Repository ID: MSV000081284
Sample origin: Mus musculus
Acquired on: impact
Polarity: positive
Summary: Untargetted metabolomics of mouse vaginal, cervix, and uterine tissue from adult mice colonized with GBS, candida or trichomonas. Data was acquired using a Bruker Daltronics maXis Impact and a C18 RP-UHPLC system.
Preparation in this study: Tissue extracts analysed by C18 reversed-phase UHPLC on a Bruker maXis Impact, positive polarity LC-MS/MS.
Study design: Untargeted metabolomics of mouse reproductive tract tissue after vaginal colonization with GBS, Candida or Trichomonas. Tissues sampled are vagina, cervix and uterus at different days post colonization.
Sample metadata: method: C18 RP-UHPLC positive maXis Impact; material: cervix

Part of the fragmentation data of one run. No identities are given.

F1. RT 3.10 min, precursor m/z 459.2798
mz,intensity
86.0973,28
89.0606,73
133.0872,100
136.0767,29
246.1317,58
285.1312,29
456.2648,69

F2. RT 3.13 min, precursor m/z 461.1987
mz,intensity
110.0683,3
202.1099,3
459.1838,38
461.1979,100

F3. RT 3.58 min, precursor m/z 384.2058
mz,intensity
123.1179,18
133.0857,14
145.0500,17
202.1078,38
240.1164,18
251.0814,20
331.2150,36
381.6917,27
384.2047,100

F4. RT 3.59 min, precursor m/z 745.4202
mz,intensity
129.0985,2
622.0291,2
745.4197,100

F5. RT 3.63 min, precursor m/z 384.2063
mz,intensity
72.0816,2
89.0597,2
123.1185,2
156.1388,17
178.1213,21
183.1495,26
184.1532,2
202.1125,3
205.1324,100
206.1341,4
331.2164,2

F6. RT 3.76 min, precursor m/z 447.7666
mz,intensity
89.0616,55
133.0849,100
177.1129,85
202.1088,74

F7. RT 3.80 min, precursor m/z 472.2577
mz,intensity
89.0581,4
102.0921,8
128.1093,4
133.0858,5
134.0883,3
177.1117,7
202.1074,8
218.1021,3
321.1172,3
403.2023,3
447.2367,4
469.2504,21
469.7495,10
470.2495,6
472.2566,100

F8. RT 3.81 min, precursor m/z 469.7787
mz,intensity
89.0608,100
123.1143,48
144.0780,55
202.1075,62
385.0534,52

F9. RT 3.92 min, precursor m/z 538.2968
mz,intensity
89.0601,7
110.0701,4
133.0855,5
144.0766,8
166.0890,3
535.2408,7
535.2865,8
535.7916,5
536.2808,5
538.2983,100

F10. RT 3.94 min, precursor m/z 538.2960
mz,intensity
89.0609,5
123.1153,6
133.0876,15
177.1100,6
535.2864,7
538.2986,100

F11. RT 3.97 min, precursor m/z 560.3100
mz,intensity
86.0983,10
110.0711,5
177.1143,9
557.2943,5
560.3091,100

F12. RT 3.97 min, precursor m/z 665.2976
mz,intensity
86.0959,5
110.0731,4
120.0799,5
129.1037,9
136.0791,3
197.0982,4
540.0115,3
602.0212,4
622.0325,24
663.2786,5
665.3011,100

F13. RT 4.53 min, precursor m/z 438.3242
mz,intensity
123.1177,8
195.1382,11
202.1074,5
298.2018,64
299.2097,8
338.1966,6
338.2340,100
339.2370,21
438.3240,77

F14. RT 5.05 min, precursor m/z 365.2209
mz,intensity
119.0853,6
195.1153,9
224.9399,5
294.8976,5
363.2104,12
365.2209,100

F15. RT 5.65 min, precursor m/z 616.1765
mz,intensity
498.1502,1
540.0065,1
555.1688,2
556.1711,1
557.1642,31
558.1666,12
559.1696,2
614.1822,7
616.1772,100

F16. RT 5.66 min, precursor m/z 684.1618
mz,intensity
499.1461,7
521.1381,51
522.1468,25
523.1440,5
539.1503,10
540.1545,8
579.1426,9
592.1661,6
593.1623,10
594.1695,50
595.1731,31
612.1780,17
613.1866,6
638.1707,5
639.1595,8
646.1622,7
654.1714,13
655.1774,8
656.1694,100
657.1721,55
658.1759,8

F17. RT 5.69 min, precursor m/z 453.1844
mz,intensity
319.1181,12
453.1859,100

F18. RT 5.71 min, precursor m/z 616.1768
mz,intensity
498.1507,1
555.1691,2
556.1691,1
557.1641,28
558.1661,11
559.1700,2
614.1815,7
616.1774,100

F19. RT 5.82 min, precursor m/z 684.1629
mz,intensity
437.1999,9
498.1505,4
499.1526,3
521.1397,49
522.1461,20
539.1489,10
550.1802,8
579.1478,5
592.1788,4
594.1691,50
595.1743,12
612.1802,11
613.1771,4
638.1632,4
639.1583,5
646.1965,4
654.1817,6
655.1777,5
656.1696,100
657.1756,46
658.1704,7
681.4570,5

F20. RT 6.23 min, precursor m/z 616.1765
mz,intensity
104.1094,1
286.9946,1
289.9414,1
331.9546,1
393.9769,1
395.9607,1
413.9760,1
415.9720,1
437.2091,1
455.9895,1
477.9884,1
498.1480,1
540.0041,5
543.1509,1
555.1671,2
557.1641,29
558.0150,2
558.1663,11
559.1669,2
572.1491,2
614.1807,9
616.1779,100

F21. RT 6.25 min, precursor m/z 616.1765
mz,intensity
184.0734,1
331.9569,1
373.9656,1
393.9691,2
413.9761,1
415.9745,1
455.9878,2
475.9946,2
477.9883,2
498.1542,2
540.0063,6
543.1448,1
555.1718,1
556.1668,1
557.1644,33
558.0212,2
558.1663,13
559.1718,2
572.1531,2
573.1482,1
614.1790,8
616.1769,100

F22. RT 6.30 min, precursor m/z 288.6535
mz,intensity
86.0964,21
98.9854,6
104.1063,15
112.9951,8
124.9994,36
136.9330,10
139.0326,12
149.0127,15
154.9418,11
162.9470,7
172.9536,18
180.9566,12
181.0274,12
184.0739,100
185.0760,7
190.9608,13
198.9689,18
210.9691,8
216.9773,30
217.9872,6
240.0999,34
258.0405,7

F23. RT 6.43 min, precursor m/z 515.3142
mz,intensity
86.0981,5
104.1075,36
105.1096,2
146.9822,15
184.0746,6
313.2761,21
314.2788,4
459.2482,100
460.2528,15
461.2468,3
478.3292,3
485.7726,2

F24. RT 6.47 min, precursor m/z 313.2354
mz,intensity
125.0007,6
138.5295,8
166.5444,5
184.0737,13
313.2361,100

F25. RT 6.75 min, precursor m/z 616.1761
mz,intensity
288.9238,3
331.9537,3
353.9622,3
393.9677,6
413.9762,3
415.9678,3
433.2959,3
455.9898,4
476.0039,7
477.9871,10
540.0113,13
555.1667,3
557.1669,33
557.2885,4
558.0160,6
558.1621,13
614.1742,9
614.3386,6
616.1758,100

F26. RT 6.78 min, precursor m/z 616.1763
mz,intensity
329.9668,4
331.9559,4
393.9696,9
413.9742,6
415.9749,6
433.2932,7
455.9881,6
475.9987,5
477.9902,14
540.0057,26
557.1658,33
557.2849,9
558.0222,11
558.1644,20
614.1823,12
614.3356,4
616.1773,100

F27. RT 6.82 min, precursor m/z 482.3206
mz,intensity
85.1034,4
164.1278,4
283.2645,100
284.2662,27
285.2728,13
310.3106,8
311.3145,5
341.3055,72
342.3084,20
482.3183,5

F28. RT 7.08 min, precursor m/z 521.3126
mz,intensity
86.0966,3
104.1075,24
125.0000,5
184.0740,100
185.0772,4
258.1111,3
341.3048,5
506.3621,4

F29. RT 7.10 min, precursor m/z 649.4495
mz,intensity
104.1061,2
184.0740,17
487.2766,1
646.4032,1
647.2069,2
647.6953,1
649.4499,100

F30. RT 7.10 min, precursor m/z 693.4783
mz,intensity
184.0743,34
487.2785,4
549.4899,6
550.5092,5
693.4772,100

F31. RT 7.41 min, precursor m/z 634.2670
mz,intensity
142.9372,9
158.9649,4
184.0755,5
204.0297,21
311.2960,100
312.2989,25
368.3523,15
369.3572,6
510.2863,43
511.2891,13
512.2822,3
634.2668,43

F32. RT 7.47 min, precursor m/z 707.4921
mz,intensity
125.0015,2
184.0321,4
184.0738,100
185.0774,13
186.0781,2
311.2921,3
704.5770,2
707.4920,68

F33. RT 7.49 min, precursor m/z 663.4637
mz,intensity
184.0728,7
283.2629,4
284.3280,3
311.2972,7
622.0308,3
663.4656,100

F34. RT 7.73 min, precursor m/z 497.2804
mz,intensity
158.9646,6
184.0772,6
380.2650,6
441.2175,16
442.2206,5
494.5640,5
497.2780,100

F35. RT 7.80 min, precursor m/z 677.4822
mz,intensity
184.0733,18
185.0776,2
677.4824,100

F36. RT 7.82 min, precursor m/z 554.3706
mz,intensity
104.1079,8
184.0746,13
339.2214,4
340.3199,6
369.3250,5
552.4031,7
554.3740,100

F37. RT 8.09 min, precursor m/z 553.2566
mz,intensity
337.2047,7
506.3580,8
550.6291,6
553.2560,100

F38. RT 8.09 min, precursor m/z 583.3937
mz,intensity
519.2731,5
558.0178,4
581.3049,4
581.3488,4
583.3924,100

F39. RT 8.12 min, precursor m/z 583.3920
mz,intensity
558.0112,7
581.3200,5
583.3936,100

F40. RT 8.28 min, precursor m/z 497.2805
mz,intensity
184.0737,7
441.2167,21
442.2201,7
494.5645,5
497.2800,100

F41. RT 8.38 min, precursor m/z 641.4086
mz,intensity
255.2332,11
256.2326,2
283.2639,36
284.2680,7
311.2946,10
312.2987,2
557.3626,1
638.3774,2
638.6179,1
639.3929,20
641.4086,100

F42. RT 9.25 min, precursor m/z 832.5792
mz,intensity
86.0976,17
146.9826,100
164.9931,7
184.0741,56
207.9992,7
341.3042,6
489.2362,6
625.5212,16
626.5212,7
627.5338,14
647.5013,69
648.5062,31
649.5158,71
650.5191,29
651.5334,10
771.4945,58
772.4965,33
773.5093,60
774.5147,25
775.5221,10
830.5666,97
832.5837,94

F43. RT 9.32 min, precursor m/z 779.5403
mz,intensity
146.9826,12
184.0740,100
185.0770,4
577.5204,3
599.5018,5
723.4949,6

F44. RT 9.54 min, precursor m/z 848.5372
mz,intensity
86.0969,14
146.9828,42
184.0726,17
575.5027,9
577.5201,7
597.4844,27
598.4880,15
599.5001,14
721.4827,30
722.4760,18
723.4947,15
724.4993,6
780.4420,4
780.5522,100
781.5574,49
782.5618,54
783.5680,18
784.5773,5
844.5741,8
845.0640,14
845.5657,8
846.5824,5

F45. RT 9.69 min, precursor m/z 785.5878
mz,intensity
86.0972,4
146.9825,29
164.9930,2
184.0741,100
185.0775,5
577.5189,8
578.5242,3
598.4871,2
599.5001,12
600.5052,5
723.4925,13
724.4969,6
781.5545,2
782.5652,21
783.5703,13
785.5886,3

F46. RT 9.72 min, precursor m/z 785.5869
mz,intensity
86.0973,4
146.9825,22
184.0741,100
185.0777,7
577.5176,7
578.5235,3
599.5009,12
600.5053,5
723.4925,14
724.4978,7
729.4847,2
782.5676,21
783.5717,11
785.5872,3

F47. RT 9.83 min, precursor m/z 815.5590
mz,intensity
146.9822,12
164.0094,5
184.0740,100
185.0769,17
186.0790,4
207.9988,10
349.2061,5
443.2494,4
627.5390,13
628.5461,11
629.5485,13
755.5010,7
757.5236,4
759.5234,6
760.5269,4
780.5511,5
811.6150,3
812.4423,5
812.5152,33
812.5954,4
813.5250,22
815.5615,83

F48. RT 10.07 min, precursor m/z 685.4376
mz,intensity
107.9675,5
158.9664,4
184.0751,5
283.2624,16
284.2679,5
297.2788,35
298.2870,11
311.2965,49
312.2971,12
682.6349,19
682.7891,11
683.1260,13
683.4532,16
683.6373,18
683.7891,11
685.4357,100

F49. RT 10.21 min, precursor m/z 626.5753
mz,intensity
129.9899,5
158.9643,10
216.9241,12
226.9539,15
255.2337,37
256.2368,4
269.2491,40
270.2495,6
283.2635,53
284.2701,8
289.9404,4
297.2803,23
298.2830,8
477.9946,4
478.9915,5
540.0177,4
541.0041,13
559.0180,4
623.0323,100
623.9135,4
624.0348,40
626.5700,29

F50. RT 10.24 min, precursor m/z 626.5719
mz,intensity
158.9653,4
216.9239,15
226.9507,14
255.2326,29
256.2343,8
269.2482,46
270.2541,9
283.2634,49
284.2701,12
297.2791,28
311.3018,5
416.9671,4
477.9890,9
541.0127,13
559.0066,4
622.0246,7
623.0318,100
624.0370,42
624.4218,4
625.0397,4
626.5687,25

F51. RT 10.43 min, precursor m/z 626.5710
mz,intensity
90.9781,10
158.9659,20
216.9236,14
218.9217,10
226.9529,28
255.2326,43
256.2356,8
269.2489,46
283.2644,53
284.2625,9
297.2803,16
298.2863,7
541.0068,11
559.0186,8
622.0311,7
623.0296,100
624.0345,39
624.0870,22
624.4209,23
624.7588,15
625.0495,9
626.5751,22

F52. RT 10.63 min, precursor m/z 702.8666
mz,intensity
90.9774,9
129.9911,8
158.9645,28
184.0754,9
216.9241,6
226.9513,100
227.9583,6
265.9630,6
294.9428,7
362.9248,16
430.9165,6

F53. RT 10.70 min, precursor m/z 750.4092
mz,intensity
158.9641,2
216.9219,3
226.9507,3
361.2720,4
709.3800,100
710.3841,48
711.3807,51
712.3812,17
713.3902,4

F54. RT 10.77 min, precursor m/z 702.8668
mz,intensity
90.9733,5
158.9647,27
184.0748,7
226.9525,100
227.9594,6
265.9651,10
294.9425,6
362.9261,21
430.9133,11
645.3663,6
646.3836,4
677.4718,6

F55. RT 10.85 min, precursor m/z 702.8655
mz,intensity
90.9759,7
129.9879,6
158.9649,26
184.0767,5
197.9762,4
226.9526,100
227.9568,4
265.9620,13
294.9383,7
362.9262,17
430.9095,10
645.3726,5
700.4784,4

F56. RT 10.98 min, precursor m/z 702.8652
mz,intensity
90.9774,7
129.9888,8
158.9652,24
184.0729,6
216.9239,6
226.9514,100
227.9552,5
265.9631,8
294.9384,6
362.9240,13

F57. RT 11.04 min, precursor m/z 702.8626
mz,intensity
90.9773,10
129.9869,6
158.9636,23
216.9200,3
226.9522,100
227.9551,4
265.9618,9
294.9368,4
362.9261,16
430.9125,7

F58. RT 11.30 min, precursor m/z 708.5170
mz,intensity
90.9790,3
129.9876,6
158.9648,10
216.9257,5
226.9512,23
265.9611,12
439.2057,14
440.2093,6
495.2681,67
496.2688,23
551.3301,100
552.3330,32
553.3325,9
607.3921,94
608.3947,44
609.3953,8
663.4011,10
663.4554,96
664.4587,48
665.4667,7
705.4885,5
705.8110,5

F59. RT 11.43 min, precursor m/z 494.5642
mz,intensity
90.9780,32
158.9653,44
226.9521,31
492.5400,4
494.5660,100

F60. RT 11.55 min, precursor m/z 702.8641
mz,intensity
90.9781,7
129.9895,5
158.9651,21
226.9524,100
227.9537,3
265.9630,7
294.9373,5
339.2908,3
362.9263,12
430.9109,6

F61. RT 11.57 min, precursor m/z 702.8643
mz,intensity
90.9764,9
129.9877,3
158.9654,27
197.9758,3
226.9522,100
227.9539,3
265.9622,7
294.9404,4
362.9259,13
430.9128,5

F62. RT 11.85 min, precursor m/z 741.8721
mz,intensity
90.9788,8
129.9864,19
158.9654,25
197.9769,11
198.9590,6
200.9497,9
226.9525,100
265.9619,76
266.9630,6
294.9410,5
313.2747,11
333.9547,6
362.9277,8
401.9368,17
430.9171,7
469.9301,10
599.5095,21
600.5138,6

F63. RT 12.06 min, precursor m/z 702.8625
mz,intensity
90.9778,7
158.9643,21
226.9518,100
227.9538,6
265.9650,3
294.9382,5
339.2921,8
362.9253,14
430.9132,9

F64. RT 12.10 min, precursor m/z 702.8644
mz,intensity
90.9783,7
158.9655,25
184.0755,4
226.9519,100
227.9577,6
265.9649,3
294.9365,7
339.2914,19
340.2957,4
362.9280,14
430.9129,8
561.5269,3
562.5368,2

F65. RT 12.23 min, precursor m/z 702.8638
mz,intensity
90.9766,13
158.9638,29
184.0746,11
216.9231,3
226.9519,100
280.8931,2
288.9182,3
294.9378,4
296.8657,3
306.8950,4
339.2879,4
362.9282,15
430.9147,8

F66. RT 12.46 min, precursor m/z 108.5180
mz,intensity
72.9376,38
87.0048,40
90.9482,63
96.0105,14
97.0099,8
99.9485,100
100.9438,12
